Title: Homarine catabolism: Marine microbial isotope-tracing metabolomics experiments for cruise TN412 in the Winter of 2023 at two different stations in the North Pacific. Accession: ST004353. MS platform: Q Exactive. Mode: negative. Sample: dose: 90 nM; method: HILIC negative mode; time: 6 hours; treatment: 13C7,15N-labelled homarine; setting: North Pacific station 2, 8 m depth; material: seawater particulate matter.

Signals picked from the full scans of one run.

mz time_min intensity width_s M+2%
73.028 13.30 2.5e5 31 -
129.091 13.31 7.6e4 93 -
80.024 13.31 4.6e4 13 -
108.044 13.34 8.7e4 25 -
185.046 13.34 6.9e4 46 -
126.030 13.34 6.4e4 47 -
96.032 13.34 5.1e4 6 -
267.100 13.34 5.0e4 9 -
215.068 13.34 4.4e4 5 -
216.089 13.36 1.7e5 64 -
133.059 13.36 1.5e5 64 -
203.093 13.36 1.1e5 73 -
143.035 13.36 9.8e4 48 -
323.029 13.36 6.2e4 15 -
187.073 13.36 5.6e4 20 -
144.019 13.36 4.5e4 16 -
96.959 13.37 6.3e4 6 -
242.105 13.37 6.0e4 35 -
190.062 13.37 5.7e4 56 -
223.073 13.37 4.7e4 23 -
176.065 13.37 4.7e4 7 -
246.930 13.37 4.6e4 17 -
155.045 13.40 4.1e4 11 -
61.017 13.42 4.6e5 6 -
61.000 13.42 4.4e5 19 -
173.977 13.42 5.9e4 20 -
101.023 13.43 9.6e4 26 -
91.021 13.45 2.0e5 146 -
150.030 13.45 1.3e5 40 -
141.066 13.45 6.3e4 30 -
61.027 13.45 5.6e4 6 -
93.019 13.45 4.4e4 10 -
76.990 13.46 3.7e5 133 -
145.013 13.46 1.3e5 9 -
135.038 13.46 4.8e4 49 -
107.037 13.48 1.2e5 7 -
238.949 13.48 8.4e4 43 -
182.047 13.48 7.7e4 7 -
227.105 13.48 5.6e4 24 -
217.084 13.48 5.1e4 30 -
99.055 13.48 4.6e4 8 -
280.906 13.48 4.6e4 25 -
218.068 13.48 4.6e4 8 -
139.062 13.48 4.5e4 24 -
190.081 13.48 4.1e4 8 -
98.966 13.50 1.5e5 31 -
101.060 13.50 1.4e5 49 -
115.029 13.50 1.2e5 64 -
147.055 13.50 7.6e4 32 -
174.974 13.50 6.2e4 25 -
123.067 13.50 5.8e4 28 -
92.959 13.51 4.6e4 15 -
171.138 13.51 4.3e4 6 -
190.062 13.51 4.1e4 8 -
162.078 13.54 1.2e5 66 -
141.020 13.54 5.7e4 5 -
108.056 13.56 2.0e5 32 -
151.050 13.56 8.9e4 76 -
84.044 13.56 7.2e4 105 -
255.100 13.56 6.9e4 85 -
122.054 13.56 5.6e4 11 -
92.032 13.57 1.4e5 47 -
95.060 13.57 1.1e5 28 -
110.024 13.57 1.0e5 53 -
72.992 13.57 7.3e4 25 -
96.044 13.57 5.8e4 51 -
66.017 13.57 5.5e4 23 -
182.056 13.57 5.4e4 14 -
148.070 13.57 5.4e4 21 -
151.039 13.57 4.9e4 37 -
96.032 13.57 4.6e4 19 -
109.051 13.57 4.4e4 25 -
177.041 13.59 7.9e4 23 -
224.094 13.59 7.2e4 27 -
61.027 13.60 1.0e5 12 -
63.999 13.60 7.6e4 213 -
172.070 13.60 6.3e4 50 -
272.924 13.60 5.6e4 19 -
168.041 13.60 5.3e4 22 -
69.008 13.62 3.3e5 48 -
75.008 13.62 2.1e5 156 -
73.016 13.62 1.5e5 20 -
159.030 13.62 1.2e5 15 -
99.019 13.63 2.6e5 32 -
104.024 13.63 1.7e5 22 -
166.061 13.63 1.6e5 53 -
156.056 13.63 1.4e5 25 -
115.014 13.63 9.2e4 8 -
100.003 13.63 7.3e4 70 -
116.034 13.63 6.7e4 44 -
135.038 13.63 6.5e4 18 -
217.073 13.63 5.5e4 15 -
267.100 13.63 5.2e4 11 -
87.019 13.63 4.4e4 34 -
149.962 13.63 4.2e4 52 -
133.013 13.65 4.3e5 9 -
146.054 13.65 9.9e4 47 -
89.023 13.65 9.2e4 16 -
231.049 13.65 7.9e4 7 -
92.013 13.65 6.2e4 12 -
152.082 13.65 4.2e4 7 -
220.084 13.67 6.0e4 18 -
197.083 13.67 4.8e4 43 -
61.002 13.68 2.5e5 5 -
103.029 13.68 5.7e4 17 -
101.034 13.68 5.5e4 116 -
122.966 13.68 4.7e4 57 -
230.105 13.70 9.5e4 27 -
149.035 13.70 8.5e4 23 -
93.045 13.70 7.8e4 30 -
180.077 13.70 7.7e4 61 -
115.050 13.70 5.5e4 36 -
170.072 13.70 5.0e4 19 -
230.068 13.70 4.7e4 13 -
174.042 13.70 4.3e4 7 -
61.017 13.71 4.4e5 5 -
121.028 13.71 9.4e4 15 -
148.961 13.73 2.7e5 132 -
84.019 13.73 1.8e5 48 -
82.048 13.73 5.0e4 12 -
72.008 13.74 7.9e4 58 -
170.047 13.74 6.7e4 63 -
121.040 13.76 4.6e5 53 -
147.067 13.76 4.2e5 87 -
149.046 13.76 3.9e5 64 -
146.071 13.76 3.7e5 70 -
97.040 13.76 3.5e5 48 -
125.035 13.76 3.4e5 47 -
98.024 13.76 3.3e5 79 -
177.078 13.76 3.1e5 84 -
96.056 13.76 2.9e5 64 -
67.029 13.76 2.9e5 86 -
119.024 13.76 2.9e5 64 -
137.035 13.76 2.6e5 39 -
202.073 13.76 2.5e5 64 -
198.078 13.76 2.5e5 84 -
111.019 13.76 2.4e5 48 -
161.046 13.76 2.4e5 76 -
146.035 13.76 2.2e5 49 -
173.046 13.76 2.2e5 67 -
184.062 13.76 2.1e5 21 -
147.030 13.76 1.9e5 9 -
120.019 13.76 1.9e5 32 -
94.004 13.76 1.8e5 26 -
139.050 13.76 1.7e5 52 -
96.008 13.76 1.7e5 84 -
164.082 13.76 1.5e5 72 -
114.019 13.76 1.5e5 68 -
123.019 13.76 1.5e5 16 -
174.078 13.76 1.5e5 36 -
138.030 13.76 1.4e5 48 -
200.094 13.76 1.4e5 64 -
158.072 13.76 1.4e5 24 -
191.057 13.76 1.3e5 63 -
137.046 13.76 1.3e5 21 -
100.039 13.76 1.1e5 88 -
97.003 13.76 1.1e5 12 -
112.039 13.76 1.0e5 22 -
176.046 13.76 9.7e4 27 -
172.051 13.76 8.9e4 31 -
243.100 13.76 8.2e4 10 -
135.019 13.76 7.5e4 23 -
137.071 13.76 7.1e4 11 -
162.030 13.76 7.1e4 57 -
207.088 13.76 7.1e4 19 -
96.019 13.76 6.8e4 29 -
165.041 13.76 6.4e4 46 -
112.051 13.76 6.4e4 30 -
99.055 13.76 6.0e4 6 -
181.051 13.76 5.5e4 8 -
178.073 13.76 5.1e4 11 -
190.081 13.76 4.2e4 10 -
76.990 13.77 3.7e5 81 -
175.024 13.77 2.1e5 8 -
141.001 13.77 1.1e5 139 -
154.061 13.77 7.7e4 18 -
232.084 13.77 6.7e4 12 -
218.104 13.77 6.2e4 20 -
201.089 13.77 5.4e4 28 -
139.062 13.77 4.5e4 9 -
115.075 13.79 2.7e5 217 -
210.059 13.79 1.3e5 8 -
61.027 13.79 6.3e4 12 -
149.071 13.79 5.4e4 12 -
94.963 13.79 4.3e4 16 -
144.056 13.80 3.2e5 27 -
94.029 13.80 1.7e5 48 -
79.029 13.80 1.7e5 50 -
68.024 13.80 8.2e4 14 -
205.159 13.80 8.1e4 23 -
164.057 13.80 6.3e4 36 -
158.054 13.80 6.2e4 54 -
190.062 13.80 4.7e4 8 -
189.041 13.80 4.5e4 10 -
162.066 13.82 4.4e5 53 -
186.078 13.82 4.2e5 53 -
86.024 13.82 4.1e5 88 -
76.987 13.82 3.7e5 21 -
116.024 13.82 3.5e5 71 -
138.066 13.82 3.4e5 79 -
160.051 13.82 2.9e5 71 -
187.062 13.82 2.5e5 64 -
134.071 13.82 2.3e5 77 -
135.055 13.82 2.2e5 8 -
152.046 13.82 2.1e5 47 -
158.046 13.82 1.7e5 27 -
201.078 13.82 1.6e5 33 -
117.020 13.82 1.6e5 26 -
140.046 13.82 1.6e5 40 -
113.035 13.82 1.5e5 39 -
142.040 13.82 1.5e5 9 -
127.050 13.82 1.3e5 22 -
132.019 13.82 1.3e5 5 -
178.062 13.82 1.2e5 41 -
117.045 13.82 1.2e5 82 -
158.035 13.82 1.1e5 4 -
188.057 13.82 1.1e5 65 -
94.040 13.82 1.0e5 25 -
119.035 13.82 8.5e4 28 -
131.043 13.82 8.1e4 30 -
64.018 13.82 7.4e4 23 -
121.059 13.82 7.2e4 8 -
129.030 13.82 7.2e4 43 -
119.048 13.82 7.0e4 65 -
219.088 13.82 6.9e4 36 -
269.116 13.82 6.0e4 5 -
88.003 13.82 5.0e4 25 -
108.032 13.82 4.6e4 8 -
141.020 13.82 4.5e4 13 -
61.017 13.83 2.8e5 8 -
165.077 13.83 1.6e5 56 -
118.004 13.83 7.0e4 20 -
136.014 13.83 4.8e4 12 -
173.977 13.83 4.6e4 7 -
124.023 13.83 4.5e4 11 -
61.027 13.85 7.8e4 27 -
71.013 13.85 6.5e4 34 -
93.020 13.85 5.9e4 9 -
91.021 13.88 1.8e5 31 -
121.028 13.90 2.0e5 11 -
115.003 13.90 7.5e4 13 -
322.918 13.90 4.8e4 64 -
103.003 13.91 1.8e5 11 -
179.056 13.93 1.7e5 12 -
137.027 13.94 7.5e4 6 -
172.051 13.96 4.3e4 14 -
150.959 13.97 4.3e4 7 -
214.933 13.99 5.7e4 82 -
174.940 13.99 5.3e4 58 -
117.928 14.02 4.1e4 10 -
122.035 14.04 3.9e5 41 -
243.100 14.04 5.1e4 26 -
257.921 14.04 4.4e4 25 -
137.054 14.05 4.2e4 6 -
164.046 14.07 8.0e4 32 -
200.057 14.07 6.5e4 26 -
176.082 14.07 5.2e4 34 -
61.037 14.07 5.0e4 8 -
61.036 14.08 7.9e4 32 -
208.950 14.08 5.4e4 18 -
122.054 14.08 4.7e4 9 -
182.047 14.08 4.1e4 5 -
123.055 14.10 3.0e5 39 -
289.033 14.10 7.0e4 20 -
88.003 14.10 4.6e4 14 -
61.017 14.13 3.8e5 16 -
215.009 14.14 6.0e4 46 -
97.040 14.16 1.7e5 37 -
142.962 14.16 4.9e4 23 -
245.914 14.16 4.8e4 28 -
176.057 14.19 4.5e4 15 -
188.094 14.21 4.3e4 52 -
61.027 14.24 7.7e4 6 -
61.017 14.25 2.8e5 8 -
241.012 14.25 4.7e4 6 -
172.051 14.25 4.5e4 10 -
205.073 14.27 5.9e4 32 -
116.034 14.27 4.2e4 23 -
229.084 14.28 5.4e4 19 -
265.910 14.30 5.5e4 9 -
97.003 14.30 4.5e4 20 -
239.105 14.30 4.3e4 33 -
135.030 14.31 9.5e4 21 -
94.040 14.31 5.0e4 39 -
126.030 14.33 4.7e4 29 -
132.039 14.33 4.5e4 37 -
164.065 14.35 4.6e4 15 -
121.059 14.35 4.2e4 24 -
91.021 14.36 1.7e5 18 -
280.906 14.36 4.5e4 44 -
212.236 14.36 4.4e4 12 -
133.984 14.38 1.4e5 109 -
61.036 14.39 7.3e4 24 -
116.927 14.41 2.4e5 198 -
211.912 14.41 4.6e4 7 -
61.002 14.42 2.8e5 10 -
87.019 14.42 4.6e4 35 -
134.981 14.44 1.8e5 130 -
256.947 14.44 9.0e4 56 -
150.959 14.44 4.9e4 28 -
119.035 14.44 4.1e4 22 -
185.046 14.45 4.1e4 8 -
258.944 14.48 4.1e4 22 -
75.993 14.50 3.3e5 215 -
191.975 14.50 9.1e4 42 -
117.091 14.50 8.6e4 74 -
84.044 14.50 5.1e4 42 -
112.984 14.50 4.5e4 7 -
61.004 14.52 5.8e4 8 -
213.074 14.53 1.5e5 6 -
237.124 14.53 5.0e4 98 -
132.019 14.53 4.9e4 24 -
283.637 14.53 4.2e4 99 -
121.051 14.55 4.1e5 10 -
117.020 14.55 8.2e4 7 -
199.062 14.55 5.7e4 11 -
241.084 14.55 5.2e4 10 -
146.054 14.55 5.1e4 40 -
243.100 14.55 5.1e4 17 -
200.057 14.55 4.8e4 19 -
176.046 14.55 4.8e4 45 -
176.057 14.55 4.1e4 11 -
133.984 14.56 1.5e5 21 -
92.049 14.56 9.8e4 32 -
255.100 14.58 4.2e4 20 -
214.080 14.59 1.3e5 56 -
107.037 14.59 4.9e4 15 -
192.972 14.61 9.0e4 63 -
142.962 14.61 4.3e4 19 -
198.956 14.62 9.1e4 97 -
257.921 14.62 4.4e4 7 -
274.909 14.62 4.1e4 19 -
174.974 14.64 4.3e4 22 -
190.974 14.65 1.8e5 115 -
61.017 14.69 2.1e5 5 -
211.912 14.69 5.7e4 7 -
101.023 14.72 5.9e4 10 -
199.073 14.72 4.1e4 18 -
121.051 14.73 3.4e5 19 -
165.077 14.73 7.1e4 8 -
245.914 14.73 5.7e4 9 -
206.952 14.75 1.2e5 48 -
101.034 14.75 5.5e4 28 -
272.924 14.79 7.7e4 16 -
205.073 14.79 4.6e4 11 -
149.054 14.79 4.6e4 17 -
173.977 14.79 4.5e4 14 -
122.035 14.84 2.8e5 4 -
200.986 14.86 1.2e5 6 -
103.998 14.87 2.3e5 6 -
138.937 14.89 2.9e5 4 -
249.977 14.89 2.1e5 82 -
218.893 14.92 3.1e5 5 -
61.115 14.93 2.2e5 6 -
81.952 14.95 4.4e5 17 -
95.951 14.95 4.4e5 19 -
157.015 14.96 3.4e5 382 -
226.939 14.96 3.3e5 20 -
61.017 14.96 2.9e5 15 -
198.918 14.98 3.5e5 8 -
314.876 14.99 4.1e5 18 -
97.047 15.01 3.4e5 7 -
61.001 15.02 4.6e5 15 -
96.870 15.04 4.5e5 14 -
213.073 15.04 3.1e5 19 -
133.051 15.05 4.4e5 10 -
97.030 15.10 3.1e5 12 -
98.965 15.10 2.6e5 15 -
93.033 15.14 3.5e5 44 -
214.080 15.14 2.1e5 18 -
218.893 15.17 4.3e5 15 -
249.977 15.17 3.3e5 31 -
218.905 15.17 2.0e5 6 -
73.028 15.20 2.4e5 64 -
434.814 15.23 2.3e5 7 -
158.007 15.23 2.3e5 238 -
532.768 15.23 1.4e5 12 -
103.998 15.25 3.9e5 14 -
115.075 15.28 3.6e5 100 -
116.024 15.28 3.4e5 11 -
133.040 15.28 3.1e5 12 -
134.071 15.28 2.1e5 11 -
185.083 15.28 1.7e5 7 -
139.050 15.28 1.6e5 8 -
183.067 15.28 1.4e5 11 -
283.264 15.28 1.2e5 10 -
162.066 15.30 4.1e5 11 -
124.051 15.30 4.0e5 11 -
98.024 15.30 2.7e5 11 -
67.029 15.30 2.7e5 11 -
172.062 15.30 2.7e5 14 -
111.019 15.30 2.4e5 11 -
119.024 15.30 2.1e5 7 -
104.024 15.30 1.6e5 9 -
120.019 15.30 1.5e5 9 -
135.944 15.30 1.5e5 31 -
198.078 15.31 3.3e5 7 -
87.044 15.31 2.7e5 161 -
137.035 15.31 2.6e5 11 -
96.056 15.31 2.3e5 10 -
